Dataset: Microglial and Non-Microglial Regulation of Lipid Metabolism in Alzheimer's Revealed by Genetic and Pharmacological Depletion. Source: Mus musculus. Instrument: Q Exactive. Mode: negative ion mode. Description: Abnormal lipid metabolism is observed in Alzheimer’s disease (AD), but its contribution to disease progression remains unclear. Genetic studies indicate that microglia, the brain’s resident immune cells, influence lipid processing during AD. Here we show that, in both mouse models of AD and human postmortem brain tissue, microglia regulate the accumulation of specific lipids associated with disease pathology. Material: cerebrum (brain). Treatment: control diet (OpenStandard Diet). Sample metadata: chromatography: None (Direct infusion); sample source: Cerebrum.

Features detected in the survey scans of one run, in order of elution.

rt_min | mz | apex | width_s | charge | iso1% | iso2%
2.14 | 802.939 | 4.1e3 | 7 | - | - | -
2.14 | 622.955 | 4.0e3 | 4 | - | - | -
2.15 | 889.933 | 5.1e3 | 16 | - | - | -
2.15 | 923.936 | 4.9e3 | 10 | - | - | -
2.15 | 815.842 | 3.4e3 | 7 | - | - | -
2.16 | 789.941 | 3.4e3 | 5 | - | - | -
2.17 | 776.957 | 8.1e3 | 22 | - | - | -
2.17 | 976.421 | 8.1e3 | 12 | - | - | -
2.17 | 734.938 | 7.7e3 | 4 | - | - | -
2.17 | 724.964 | 7.7e3 | 17 | - | - | -
2.17 | 857.927 | 7.4e3 | 14 | - | - | -
2.17 | 590.969 | 7.2e3 | 12 | - | - | -
2.17 | 740.959 | 6.6e3 | 16 | - | - | -
2.17 | 874.955 | 6.2e3 | 13 | - | - | -
2.17 | 823.942 | 6.2e3 | 7 | - | - | -
2.17 | 890.950 | 5.2e3 | 7 | - | - | -
2.17 | 607.223 | 5.1e3 | 3 | - | - | -
2.17 | 600.974 | 4.9e3 | 6 | - | - | -
2.17 | 938.929 | 4.8e3 | 7 | - | - | -
2.19 | 902.952 | 7.0e3 | 18 | - | - | -
2.19 | 796.985 | 6.0e3 | 12 | - | - | -
2.20 | 820.511 | 1.3e4 | 5 | - | - | -
2.20 | 882.526 | 1.3e4 | 6 | - | - | -
2.20 | 558.953 | 1.2e4 | 5 | - | - | -
2.20 | 810.540 | 1.2e4 | 6 | - | - | -
2.20 | 780.948 | 1.1e4 | 10 | - | - | -
2.20 | 833.550 | 1.0e4 | 11 | - | - | -
2.20 | 695.475 | 9.3e3 | 7 | - | - | -
2.20 | 568.450 | 9.2e3 | 6 | - | - | -
2.20 | 865.499 | 8.8e3 | 6 | - | - | -
2.20 | 780.514 | 8.7e3 | 6 | - | - | -
2.20 | 993.923 | 8.3e3 | 20 | - | - | -
2.20 | 909.925 | 7.7e3 | 10 | - | - | -
2.20 | 784.546 | 7.5e3 | 8 | - | - | -
2.20 | 942.419 | 7.5e3 | 9 | - | - | -
2.20 | 733.933 | 7.4e3 | 11 | - | - | -
2.20 | 888.555 | 7.4e3 | 5 | - | - | -
2.20 | 656.941 | 7.4e3 | 12 | - | - | -
2.20 | 840.952 | 7.2e3 | 13 | - | - | -
2.20 | 863.562 | 7.2e3 | 8 | - | - | -
2.20 | 984.937 | 7.2e3 | 5 | - | - | -
2.20 | 626.966 | 7.0e3 | 11 | - | - | -
2.20 | 790.956 | 6.9e3 | 13 | - | - | -
2.20 | 642.961 | 6.8e3 | 21 | - | - | -
2.20 | 871.947 | 6.6e3 | 17 | - | - | -
2.20 | 619.413 | 6.5e3 | 9 | - | - | -
2.20 | 826.954 | 6.5e3 | 12 | - | - | -
2.20 | 674.967 | 6.1e3 | 17 | - | - | -
2.20 | 640.966 | 5.4e3 | 13 | - | - | -
2.20 | 573.328 | 5.0e3 | 6 | - | - | -
2.21 | 959.420 | 1.0e4 | 7 | 2 | 109 | -
2.21 | 673.478 | 9.3e3 | 6 | - | - | -
2.21 | 586.862 | 6.7e3 | 12 | - | - | -
2.21 | 784.503 | 6.0e3 | 19 | - | - | -
2.21 | 622.357 | 5.8e3 | 12 | - | - | -
2.21 | 893.427 | 5.5e3 | 5 | - | - | -
2.22 | 752.959 | 6.2e3 | 27 | - | - | -
2.22 | 806.589 | 5.0e3 | 9 | - | - | -
2.22 | 577.453 | 1.4e4 | 6 | - | - | -
2.22 | 609.453 | 9.5e3 | 6 | - | - | -
2.22 | 862.606 | 8.9e3 | 4 | - | - | -
2.22 | 575.955 | 8.2e3 | 7 | - | - | -
2.22 | 883.924 | 8.0e3 | 6 | - | - | -
2.22 | 940.924 | 7.9e3 | 20 | - | - | -
2.22 | 774.939 | 7.9e3 | 10 | - | - | -
2.22 | 805.518 | 7.6e3 | 14 | - | - | -
2.22 | 730.951 | 6.9e3 | 8 | - | - | -
2.22 | 598.495 | 6.5e3 | 13 | - | - | -
2.22 | 624.445 | 6.1e3 | 6 | - | - | -
2.22 | 678.906 | 5.8e3 | 4 | - | - | -
2.22 | 649.385 | 5.6e3 | 14 | - | - | -
2.22 | 586.494 | 5.5e3 | 3 | - | - | -
2.22 | 558.963 | 5.4e3 | 9 | - | - | -
2.22 | 556.964 | 5.2e3 | 4 | - | - | -
2.22 | 813.539 | 5.1e3 | 3 | - | - | -
2.22 | 974.932 | 4.9e3 | 4 | - | - | -
2.22 | 736.984 | 4.9e3 | 5 | - | - | -
2.22 | 758.949 | 4.6e3 | 5 | - | - | -
2.22 | 865.562 | 4.5e3 | 12 | - | - | -
2.23 | 557.946 | 1.0e4 | 17 | - | - | -
2.23 | 796.559 | 9.6e3 | 12 | 1 | 54 | -
2.23 | 836.924 | 6.8e3 | 14 | - | - | -
2.23 | 738.959 | 6.4e3 | 17 | - | - | -
2.23 | 646.436 | 5.4e3 | 21 | - | - | -
2.23 | 949.837 | 5.1e3 | 10 | - | - | -
2.24 | 776.558 | 1.1e4 | 32 | - | - | -
2.24 | 685.500 | 5.6e3 | 11 | - | - | -
2.24 | 847.641 | 5.3e3 | 13 | - | - | -
2.24 | 989.926 | 5.1e3 | 10 | - | - | -
2.25 | 607.960 | 8.8e3 | 59 | - | - | -
2.25 | 884.943 | 6.6e3 | 19 | - | - | -
2.25 | 866.544 | 6.1e3 | 19 | - | - | -
2.25 | 607.359 | 5.8e3 | 5 | - | - | -
2.25 | 749.850 | 5.6e3 | 19 | - | - | -
2.25 | 657.956 | 5.2e3 | 15 | - | - | -
2.25 | 580.279 | 4.9e3 | 20 | - | - | -
2.25 | 874.936 | 4.5e3 | 5 | - | - | -
2.25 | 593.951 | 4.0e3 | 7 | - | - | -
2.26 | 570.946 | 5.5e3 | 13 | - | - | -
2.26 | 658.442 | 5.3e3 | 4 | - | - | -
